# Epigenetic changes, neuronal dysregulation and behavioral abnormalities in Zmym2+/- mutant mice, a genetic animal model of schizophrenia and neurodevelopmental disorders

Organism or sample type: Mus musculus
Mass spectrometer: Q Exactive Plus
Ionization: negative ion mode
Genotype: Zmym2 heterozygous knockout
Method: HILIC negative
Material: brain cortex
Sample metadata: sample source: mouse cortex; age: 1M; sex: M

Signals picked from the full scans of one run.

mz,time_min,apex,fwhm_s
451.073,3.19,1.7e5,5
149.995,3.19,1.7e5,6
278.780,3.19,1.3e5,1
254.971,3.19,1.3e5,3
254.836,3.20,8.1e5,4
306.065,3.20,2.3e5,4
439.091,3.20,2.3e5,2
93.022,3.20,1.6e5,3
269.213,3.20,4.8e5,5
126.003,3.20,1.6e5,17
288.083,3.21,1.3e6,8
132.067,3.21,1.9e5,1
192.990,3.21,1.7e5,6
133.016,3.21,1.7e5,6
255.627,3.21,6.1e5,4
342.266,3.21,3.0e5,3
249.186,3.21,2.6e5,4
391.070,3.21,2.6e5,4
255.634,3.21,2.1e5,3
184.025,3.21,1.9e5,7
374.170,3.21,1.7e5,3
316.117,3.21,1.6e5,4
392.135,3.21,1.5e5,2
255.496,3.21,1.5e5,3
103.055,3.21,1.4e5,4
134.651,3.21,1.3e5,2
343.229,3.22,7.4e5,5
363.075,3.22,4.4e5,9
251.202,3.22,3.0e5,5
309.171,3.22,2.9e5,4
165.034,3.22,1.3e5,8
148.049,3.22,4.2e5,5
73.030,3.22,3.8e5,5
309.026,3.22,2.6e5,5
127.051,3.22,7.4e5,2
241.218,3.23,8.9e5,4
72.009,3.23,2.8e5,3
157.013,3.23,2.2e5,8
99.009,3.23,1.7e5,4
75.009,3.23,1.5e5,3
163.868,3.23,1.4e5,4
322.093,3.23,2.2e5,4
123.057,3.23,1.6e5,1
100.934,3.23,1.4e5,2
79.957,3.23,1.3e5,2
246.075,3.24,1.4e5,4
319.228,3.24,1.2e6,6
231.045,3.24,2.2e5,5
362.078,3.24,1.6e5,3
154.062,3.25,1.1e6,8
127.051,3.25,1.0e6,2
228.205,3.25,7.5e5,3
194.049,3.25,1.7e5,4
242.221,3.25,1.3e5,4
225.186,3.26,3.0e5,5
97.988,3.26,1.1e6,2
217.035,3.26,3.0e5,11
118.993,3.26,2.1e5,30
285.072,3.26,1.4e5,5
180.060,3.26,1.4e5,9
206.050,3.26,1.4e5,4
136.937,3.26,1.3e5,4
71.014,3.27,1.7e5,17
425.095,3.27,6.2e5,5
110.976,3.27,4.8e5,6
122.976,3.27,3.2e5,9
253.021,3.27,3.0e5,17
213.186,3.27,1.5e5,5
94.981,3.28,6.2e5,2
174.955,3.28,5.9e5,18
299.260,3.28,2.2e5,6
129.056,3.28,1.3e5,6
127.051,3.28,1.2e6,4
156.944,3.28,6.1e5,18
221.155,3.28,4.4e5,6
187.973,3.28,3.3e5,16
136.937,3.28,1.9e5,1
89.024,3.29,7.8e5,19
97.988,3.29,1.0e6,2
236.106,3.29,6.0e5,6
87.009,3.29,1.6e5,14
156.952,3.29,1.4e5,7
170.960,3.29,1.3e5,11
76.970,3.30,9.8e5,6
173.958,3.30,8.4e5,12
292.892,3.30,3.8e5,9
136.008,3.30,2.8e5,5
233.924,3.30,2.5e5,7
224.166,3.30,1.9e5,4
420.126,3.30,1.7e5,8
116.035,3.30,1.4e5,11
232.925,3.30,1.1e6,21
94.981,3.30,6.1e5,2
130.051,3.30,5.7e5,2
134.000,3.30,3.4e5,28
246.941,3.30,2.8e5,13
169.963,3.30,2.0e5,18
136.937,3.30,1.6e5,4
267.085,3.30,1.5e5,1
163.019,3.30,1.4e5,4
155.947,3.31,8.7e5,23
75.009,3.31,1.5e5,1
174.097,3.31,1.3e5,7
295.228,3.31,1.8e5,5
188.971,3.32,2.3e5,12
427.323,3.32,1.5e5,4
395.101,3.32,1.2e6,11
199.171,3.32,7.6e5,5
394.105,3.32,3.8e5,11
73.030,3.32,2.5e5,2
325.033,3.32,1.6e5,12
130.051,3.33,1.0e6,1
433.297,3.33,2.7e5,25
396.104,3.33,1.9e5,11
94.981,3.34,5.8e5,4
122.976,3.34,3.2e5,4
73.030,3.34,2.7e5,6
279.197,3.35,4.3e5,5
277.145,3.35,3.6e5,6
130.051,3.35,1.2e6,2
271.228,3.35,1.4e5,7
128.035,3.36,2.1e5,4
130.051,3.37,1.4e6,2
272.065,3.37,4.0e5,6
573.112,3.37,2.3e5,6
471.107,3.37,1.6e5,6
136.937,3.37,1.4e5,8
122.976,3.38,3.4e5,4
161.082,3.38,1.9e5,5
263.058,3.38,1.5e5,5
170.044,3.38,2.3e5,6
270.065,3.38,1.9e5,4
437.075,3.38,1.4e5,2
561.126,3.39,1.6e5,4
349.077,3.39,8.4e5,10
535.155,3.40,1.3e6,5
330.070,3.40,6.7e5,8
468.105,3.40,6.6e5,8
470.105,3.40,4.7e5,8
266.649,3.40,4.2e5,7
180.034,3.40,2.9e5,4
303.050,3.40,1.7e5,6
171.139,3.40,1.5e5,6
268.071,3.40,1.1e6,7
94.981,3.40,5.2e5,2
267.495,3.40,3.3e5,7
638.256,3.40,1.6e5,6
159.078,3.40,2.0e5,6
75.009,3.41,3.1e5,2
350.081,3.41,1.3e5,8
97.988,3.43,8.1e5,2
128.035,3.43,2.5e5,5
206.013,3.43,2.7e5,5
157.124,3.44,3.7e5,5
95.997,3.44,3.0e5,4
117.056,3.44,3.0e5,2
76.970,3.44,1.0e6,5
409.080,3.44,7.4e5,6
173.958,3.44,6.7e5,3
333.208,3.44,2.9e5,5
90.986,3.44,2.2e5,16
233.119,3.44,2.0e5,6
408.084,3.44,2.0e5,6
99.009,3.44,1.4e5,4
178.018,3.44,5.6e5,2
315.197,3.44,2.9e5,5
351.219,3.44,2.5e5,5
73.030,3.44,2.4e5,1
335.080,3.44,2.0e5,6
114.020,3.46,1.4e5,5
97.988,3.46,7.7e5,3
124.007,3.46,4.3e5,2
289.056,3.46,4.2e5,4
145.087,3.46,2.5e5,4
129.020,3.46,2.3e5,9
116.051,3.46,1.9e5,4
76.970,3.47,8.1e5,10
73.030,3.47,2.5e5,2
171.103,3.47,2.0e5,10
131.072,3.47,5.7e5,3
352.052,3.47,4.7e5,6
393.067,3.47,2.3e5,4
141.017,3.47,8.7e5,36
299.202,3.49,1.3e5,4
130.087,3.49,3.1e5,4
213.964,3.49,2.0e5,6
213.016,3.50,2.2e5,5
131.072,3.50,6.4e5,2
259.955,3.51,5.5e5,10
346.987,3.51,5.3e5,11
124.992,3.51,7.6e5,2
115.997,3.51,3.3e5,4
141.017,3.52,8.3e5,9
228.997,3.52,1.8e5,4
157.012,3.52,2.2e5,4
158.912,3.53,7.7e5,35
217.003,3.53,7.3e5,29
85.027,3.53,2.2e5,4
160.912,3.53,7.8e5,28
201.026,3.53,1.4e5,19
97.988,3.54,7.4e5,3
113.022,3.54,2.2e5,6
208.985,3.54,1.5e6,3
325.108,3.54,1.4e5,4
250.001,3.55,2.0e5,3
99.006,3.55,1.2e5,6
79.957,3.55,1.5e6,1
94.981,3.55,6.3e5,2
152.003,3.56,3.8e5,5
245.067,3.56,1.7e5,5
147.030,3.56,1.6e5,6
271.989,3.57,1.3e5,3
124.002,3.57,3.8e5,2
95.997,3.57,2.5e5,13
115.077,3.57,2.1e5,7
189.088,3.58,4.0e5,5
103.040,3.58,1.6e6,2
89.024,3.58,8.4e5,3
418.001,3.58,2.5e5,4
453.928,3.58,1.7e5,5
126.987,3.59,5.5e5,2
74.025,3.59,4.1e5,2
168.963,3.59,1.0e6,2
127.051,3.59,8.0e5,2
124.001,3.59,7.8e5,5
190.055,3.59,6.9e5,4
169.018,3.59,6.8e5,5
133.014,3.59,1.7e5,5
202.109,3.59,1.3e5,5
126.012,3.60,7.4e5,2
599.321,3.60,7.3e5,5
108.996,3.60,2.6e5,3
143.071,3.60,1.4e5,7
130.087,3.60,3.5e5,28
142.051,3.60,1.4e5,4
182.046,3.61,1.3e5,5
139.985,3.61,1.1e6,6
106.981,3.61,6.8e5,3
101.072,3.61,1.4e5,2
123.992,3.62,1.3e6,4
128.035,3.62,8.2e5,2
188.057,3.62,1.5e5,4
99.009,3.63,1.5e5,6
619.291,3.63,5.6e5,4
128.035,3.64,1.4e6,1
94.981,3.64,1.3e6,5
106.981,3.64,1.1e6,1
133.051,3.64,3.5e5,5
125.991,3.64,1.6e5,5
571.290,3.64,3.1e5,4
597.306,3.64,1.4e5,4
74.025,3.65,1.4e6,5
228.052,3.65,7.3e5,6
176.039,3.65,1.8e5,7
72.009,3.65,1.6e5,7
119.054,3.66,2.0e5,5
353.234,3.67,1.5e5,5
251.018,3.68,7.0e5,4
125.005,3.68,1.5e6,6
80.965,3.68,5.3e5,7
97.988,3.68,5.0e5,3
136.008,3.68,1.8e5,4
499.052,3.68,1.6e6,4
624.069,3.68,6.5e5,4
749.085,3.68,3.8e5,4
106.981,3.69,1.6e6,3
374.038,3.69,7.3e5,3
137.025,3.69,2.1e5,9
73.120,3.69,1.6e5,5
80.957,3.69,2.0e5,6
125.866,3.69,1.4e5,6
126.140,3.69,1.3e5,6
81.953,3.70,1.0e6,6
206.011,3.70,1.8e5,10
196.025,3.70,5.9e5,7
626.065,3.70,2.0e5,3
286.978,3.70,1.8e5,8
124.014,3.71,9.6e5,3
124.015,3.71,6.3e5,2
123.672,3.71,2.2e5,6
73.119,3.71,1.6e5,5
127.015,3.72,1.7e5,1
123.992,3.72,1.3e6,7
74.025,3.72,8.0e5,2
97.988,3.72,3.8e5,6
128.055,3.72,1.2e6,4
91.029,3.72,2.2e5,2
119.017,3.73,1.5e5,4
94.981,3.73,4.0e5,6
86.025,3.73,3.0e5,7
80.917,3.74,4.6e5,3
78.919,3.74,4.6e5,3
97.041,3.74,3.4e5,6
124.052,3.74,2.1e5,2
489.117,3.74,1.7e5,4
102.056,3.74,1.4e6,2
146.059,3.74,8.3e5,7
292.059,3.74,7.3e5,4
99.056,3.74,3.8e5,6
163.040,3.74,3.7e5,4
215.104,3.74,2.3e5,2
190.036,3.74,2.2e5,5
521.034,3.74,1.9e5,7
313.114,3.75,4.5e5,3
130.051,3.75,6.2e5,5
375.951,3.75,2.6e5,4
72.993,3.75,2.2e5,8
128.048,3.75,1.9e5,6
142.039,3.75,1.9e5,6
84.046,3.75,1.4e6,7
447.130,3.75,4.0e5,3
227.065,3.75,3.0e5,4
129.056,3.75,2.3e5,8
147.069,3.75,1.4e5,3
257.076,3.76,1.9e5,4
564.999,3.76,1.6e5,2
433.297,3.76,1.6e5,4
484.136,3.76,1.4e5,4
309.113,3.76,1.1e6,4
181.029,3.76,9.2e5,4
131.083,3.76,8.5e5,6
147.066,3.76,7.2e5,4
89.021,3.76,6.3e5,3
418.002,3.76,3.1e5,3
182.997,3.76,1.5e5,5
145.056,3.77,8.6e5,5
485.133,3.77,4.7e5,5
107.025,3.77,3.0e5,5
246.941,3.77,1.6e5,3
129.019,3.77,1.3e5,3
98.025,3.77,5.0e5,7
286.912,3.77,3.8e5,2
174.089,3.77,3.1e5,5
76.970,3.77,2.8e5,11
310.903,3.77,1.6e5,2
332.147,3.77,1.3e5,5
233.924,3.78,3.4e5,2
292.892,3.78,1.8e5,2
208.985,3.78,3.9e5,3
201.088,3.78,2.7e5,3
362.158,3.78,1.3e5,3
181.966,3.79,1.2e6,5
92.928,3.79,7.4e5,2
145.067,3.79,4.8e5,6
183.963,3.79,4.2e5,5
187.109,3.79,3.2e5,5
199.073,3.79,2.3e5,3
288.157,3.79,1.3e5,2
74.025,3.79,9.2e5,4
267.074,3.79,9.7e5,9
217.120,3.79,4.6e5,3
72.943,3.79,4.2e5,1
154.062,3.79,4.1e5,9
250.094,3.79,3.2e5,5
252.066,3.79,3.2e5,3
381.085,3.79,2.2e5,8
135.032,3.80,3.8e5,3
380.147,3.80,2.6e5,3
189.004,3.80,2.4e5,3
313.006,3.80,2.2e5,6
389.169,3.80,2.2e5,5
255.823,3.80,1.4e5,2
249.038,3.80,1.8e5,8
92.928,3.81,1.1e6,1
254.034,3.81,6.2e5,7
126.020,3.81,3.2e5,2
274.141,3.81,1.7e5,3
466.312,3.81,1.3e5,4
197.808,3.81,1.2e6,8
244.131,3.81,2.2e5,4
247.014,3.82,1.4e5,7
203.020,3.82,8.1e5,6
187.049,3.82,2.7e5,4
154.018,3.82,2.3e5,4
171.028,3.82,2.1e5,6
241.006,3.82,1.3e5,4
128.999,3.82,9.7e5,3
94.925,3.82,9.5e5,3
270.976,3.82,3.3e5,6
205.029,3.82,3.1e5,3
148.991,3.82,3.0e5,4
187.018,3.82,2.1e5,3
209.934,3.82,2.1e5,8
155.047,3.82,1.8e5,5
280.979,3.82,1.7e5,6
92.928,3.83,1.5e6,2
195.811,3.83,9.4e5,8
72.943,3.83,7.7e5,3
247.041,3.83,5.2e5,8
489.281,3.83,1.9e5,7
146.983,3.83,1.8e5,6
300.987,3.83,1.7e5,4
146.867,3.83,1.7e5,6
194.994,3.83,1.3e5,6
97.965,3.83,1.3e5,3
129.039,3.83,1.3e6,2
164.039,3.83,4.0e5,5
293.034,3.83,3.0e5,3
283.006,3.83,1.5e5,3
160.062,3.84,6.1e5,6
